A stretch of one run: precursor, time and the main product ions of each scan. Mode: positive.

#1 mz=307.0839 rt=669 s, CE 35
strong (>30%): 130.0829
medium (5-30%): 260.9031 276.1714 280.1397 299.1929
weak (<5%): 244.0250

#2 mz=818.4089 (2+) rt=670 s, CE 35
strong (>30%): 680.0204 736.4849 778.1829 786.5635 1164.5599
medium (5-30%): 472.1685 571.3241 665.7772 687.7055 722.5604 744.2620 777.4715 795.6866 801.0542 808.5040 994.4520 1065.4453 1066.5137 1165.4878 1221.5061 1222.5492 1358.6781
weak (<5%): 308.1656 415.2415 666.4114 679.4150 727.6512 1359.5233

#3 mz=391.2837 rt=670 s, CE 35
strong (>30%): 149.1541 278.7921
medium (5-30%): 167.0785 229.1233 259.0062 260.1754 289.1894 347.1852 373.3315 374.1597
weak (<5%): 217.1864 270.2869 350.0363

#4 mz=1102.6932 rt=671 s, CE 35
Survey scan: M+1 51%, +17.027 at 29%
strong (>30%): 665.2415 666.2963 1084.5902
medium (5-30%): 339.1992 485.2791 486.1951 607.2134 608.3496 647.3451 648.3001 859.8856 892.2664 893.1705 971.4714 989.4744 1044.4348
weak (<5%): 487.1158 504.3286 536.2950 599.3434 619.3695 745.6671 746.4288 835.1691

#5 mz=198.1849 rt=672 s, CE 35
strong (>30%): 81.0980 83.0798 95.0817 100.1245 107.0630 121.0434 180.0193
medium (5-30%): 70.9639 91.1128 105.1069 124.1422 125.0879 152.0860 163.0407 181.0052
weak (<5%): 85.0411 119.1440 123.0723 153.1631

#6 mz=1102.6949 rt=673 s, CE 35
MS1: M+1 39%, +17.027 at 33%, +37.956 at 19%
strong (>30%): 665.2724 666.2813 1084.6528
medium (5-30%): 485.3175 486.2341 607.3335 608.2406 647.3309 648.2877 892.3595 893.4548 971.5273 1044.4487
weak (<5%): 391.2508 487.0627 536.1974 633.4943 1074.5162 1083.9603

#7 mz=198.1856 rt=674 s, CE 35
strong (>30%): 97.1169 111.1447 114.0910 180.1330
medium (5-30%): 72.0957 100.0575 105.1438 106.1180 110.0723 139.1215 142.1752 156.2023 163.0850
weak (<5%): 152.1118 168.1761

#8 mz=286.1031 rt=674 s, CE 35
strong (>30%): 124.1569 147.1022 173.9656 175.0525 198.1742 225.1619 242.0745 243.2184 268.1964
medium (5-30%): 155.1826 156.1623 176.0970 178.9949 187.9358 200.9810 203.1311 206.0720 211.1211 221.0138 223.0525 224.0947 240.1882 245.1961 250.2655 254.1277 258.2629 267.0374 270.9218

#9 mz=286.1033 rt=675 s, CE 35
strong (>30%): 123.0300 124.1381 147.0136 173.9725 197.2275 242.1014 243.2903 245.1311 268.0167
medium (5-30%): 161.0061 175.0401 176.1888 183.1468 187.1824 188.9279 190.1378 198.1783 206.2066 208.1158 208.9459 211.0612 223.9478 225.1067 226.2250 239.1806 244.1154 267.2718 269.0892

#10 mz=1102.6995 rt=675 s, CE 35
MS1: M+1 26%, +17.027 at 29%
strong (>30%): 665.2238 666.3281 1084.5657
medium (5-30%): 339.2335 485.3294 486.2253 607.4744 608.3450 647.3132 648.2232 835.1902 892.6016 971.4127 1044.3840
weak (<5%): 372.1848 438.3861 487.2839 504.2831 515.4267 746.3008 893.4135

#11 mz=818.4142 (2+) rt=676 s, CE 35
strong (>30%): 679.8314 736.4950 777.9758 786.6152 1164.5601
medium (5-30%): 472.2111 665.7127 666.3603 680.4525 687.9977 722.3420 744.3785 745.0352 801.2370 994.3679 1065.4342 1066.6278 1136.4897 1165.5964 1180.4520 1221.4648 1222.5154 1358.5304 1359.4337
weak (<5%): 571.1923 670.9803 723.0728 795.5434

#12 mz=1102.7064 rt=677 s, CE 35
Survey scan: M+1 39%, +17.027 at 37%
strong (>30%): 648.3608 665.2517 666.3206 1084.5205
medium (5-30%): 339.3474 372.2361 485.2545 486.3060 487.2357 607.3080 608.3375 647.2157 835.3147 892.5424 893.4408 971.3357 1044.2793 1074.4868
weak (<5%): 340.2018 391.3690 504.3356 505.2274 514.3756 632.6970 746.1665 875.6174 989.4641

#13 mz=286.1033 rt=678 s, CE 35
strong (>30%): 147.0715 155.1712 197.1384 211.2108 225.2697 240.2282 241.9159 243.1107 244.1362 267.2720 268.1333
medium (5-30%): 107.1245 156.1792 169.1923 173.1255 174.0028 174.9206 183.2021 188.0228 189.9855 193.1360 205.2417 206.1060 228.2002 245.0169 248.0134 269.3033 270.9366

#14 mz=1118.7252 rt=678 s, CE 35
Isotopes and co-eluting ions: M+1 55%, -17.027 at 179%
strong (>30%): 809.7762 1086.8706 1100.6764
medium (5-30%): 339.4745

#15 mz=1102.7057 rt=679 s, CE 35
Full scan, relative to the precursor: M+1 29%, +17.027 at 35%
strong (>30%): 648.2440 665.2917 666.2383 1044.2488 1084.5743
medium (5-30%): 339.2026 485.2489 486.2759 599.1993 607.3074 608.2881 647.1934 746.2367 835.2131 874.3846 892.3239 893.3010 971.5916 989.3102
weak (<5%): 340.1180 372.2748 392.3864 487.2080 504.3273

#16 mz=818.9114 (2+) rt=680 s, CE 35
strong (>30%): 736.5407 778.0955 786.6026 1164.4646
medium (5-30%): 472.2874 571.2560 665.7148 666.3152 679.7312 680.4338 722.5799 737.4975 744.3830 745.1229 777.3110 787.3801 801.1629 802.0076 808.4268 809.5543 994.4702 1065.5065 1066.4619 1165.5742 1166.6877 1221.5652 1222.6205 1358.5820

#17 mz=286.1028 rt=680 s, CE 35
strong (>30%): 123.1608 174.0706 225.0643 230.2197 240.0218 242.0373 243.1579 244.1238 244.9626 267.9335
medium (5-30%): 147.1199 156.0817 169.0606 170.1431 175.0643 190.1052 222.7832 223.8684 226.0927 239.3036 248.0632 249.0750 268.8569 269.7276 270.9279 272.2705 273.7247 276.9380

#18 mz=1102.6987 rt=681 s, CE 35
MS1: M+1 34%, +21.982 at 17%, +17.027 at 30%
strong (>30%): 665.2626 666.2413 1084.6050
medium (5-30%): 339.1962 340.2426 485.2181 486.2435 607.3008 608.3202 647.3022 648.2183 746.1901 892.1848 893.2255 971.5426 1044.5227 1083.9738
weak (<5%): 487.1385 504.2130 598.5095 834.6562 858.6704 875.5306 1043.8871

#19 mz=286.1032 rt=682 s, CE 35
strong (>30%): 197.1828 213.2603 225.1660 226.2435 240.1340 243.0755 244.2389 248.0963 268.2548
medium (5-30%): 85.9632 124.1256 170.1718 170.9565 173.9478 183.1473 184.2207 185.1700 188.2068 189.1153 198.1272 200.2342 229.2165 241.2466 242.0638 245.2251 267.1414 269.2142 270.9811

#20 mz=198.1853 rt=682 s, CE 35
strong (>30%): 81.0864 93.1280 111.1525 128.1157 180.0629
medium (5-30%): 91.0795 105.1266 106.0840 109.1352 125.1612 141.9953 163.1329 181.1513
weak (<5%): 118.8413 156.9834 189.1107

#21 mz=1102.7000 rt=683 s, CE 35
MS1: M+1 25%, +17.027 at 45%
strong (>30%): 665.2652 666.3632 1084.5669
medium (5-30%): 485.1718 486.2207 487.1506 504.2928 607.5596 608.4369 647.2613 648.2832 892.4827 893.3279 971.2007 1043.9662 1044.7008 1074.4666
weak (<5%): 339.2157 505.2088 515.3955 537.0242 633.1818 835.2670 860.4626 989.3085

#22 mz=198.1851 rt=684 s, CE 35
strong (>30%): 97.1101 114.1297 180.1085
medium (5-30%): 67.0803 79.1092 105.0555 106.1016 135.0949 142.1832 181.2101 189.0568
weak (<5%): 175.1457

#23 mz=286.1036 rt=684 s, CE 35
strong (>30%): 124.1448 147.1950 173.8958 197.1219 197.9888 211.2067 224.0610 225.0718 226.2550 230.0149 241.9763 243.1566 244.2393 245.1856 267.2091 268.2199
medium (5-30%): 95.1027 134.9850 155.0544 170.0023 174.9284 190.1082 212.1667 248.2028 254.1466 255.2209 263.0777 269.0504

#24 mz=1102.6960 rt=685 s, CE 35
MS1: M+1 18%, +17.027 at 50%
strong (>30%): 665.3267 666.2878 1084.5198
medium (5-30%): 485.3029 486.2583 607.3290 647.3773 648.2946 892.4597 893.4581 971.4402 1044.0166 1044.7260
weak (<5%): 339.1251 340.2067 608.4528 664.7169 746.3816 834.6425 835.3264 874.5657 875.4568 989.4202 1074.5566

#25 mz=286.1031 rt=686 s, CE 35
strong (>30%): 175.1204 182.9312 225.1069 240.0698 242.0026 243.2126 244.0101 268.2480
medium (5-30%): 106.0476 124.1083 129.1653 144.1833 155.1894 156.1466 181.2057 189.1428 202.1637 209.1127 211.1617 224.1285 226.1647 229.2874 230.0659 245.0386 248.2126 262.8609 263.7929 277.0588

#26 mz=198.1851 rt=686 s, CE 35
strong (>30%): 69.0521 93.0512 97.1271 107.1101 121.1599 180.0623
medium (5-30%): 85.0991 86.0406 87.9227 105.1417 114.1178 135.1731 181.1296
weak (<5%): 106.0073 152.1203

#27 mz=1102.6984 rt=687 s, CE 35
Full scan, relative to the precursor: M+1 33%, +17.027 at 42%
strong (>30%): 665.2037 666.2863 1084.5472
medium (5-30%): 485.1860 486.2355 487.2272 505.3867 607.2211 608.3602 632.6753 647.2451 648.3179 892.4359 971.5471 1044.4595 1074.2666
weak (<5%): 339.1272 372.2892 747.5869 893.4585 989.3032

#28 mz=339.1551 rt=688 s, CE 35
strong (>30%): 160.1101 177.1285 322.1710
medium (5-30%): 321.1456

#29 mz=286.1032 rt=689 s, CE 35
strong (>30%): 123.1478 124.1333 147.1011 173.9087 197.1527 225.1115 240.0358 242.0805 243.2210 244.0117 268.2375
medium (5-30%): 86.0188 161.0853 169.1973 174.8691 188.0995 198.0887 201.0756 203.2208 206.1068 211.0703 212.2176 223.9302 245.0173 267.1771 271.0135 272.9062 277.1817

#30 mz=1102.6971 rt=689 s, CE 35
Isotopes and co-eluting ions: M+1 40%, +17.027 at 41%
strong (>30%): 665.2502 666.3304 1084.5415
medium (5-30%): 339.1720 485.2606 486.2707 487.2354 504.2644 607.3616 608.3348 647.3143 648.3905 892.4012 893.2811 1044.4988
weak (<5%): 357.3007 515.3669 633.3674 746.3694 779.4002 860.3311 971.4083 1074.2930

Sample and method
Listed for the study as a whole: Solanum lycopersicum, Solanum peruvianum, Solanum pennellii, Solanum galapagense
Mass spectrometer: LTQ-FT (Thermo Fisher Scientific)
Sample: organism: Solanum peruvianum; tissue: fruit; cultivar: LA0372
Study: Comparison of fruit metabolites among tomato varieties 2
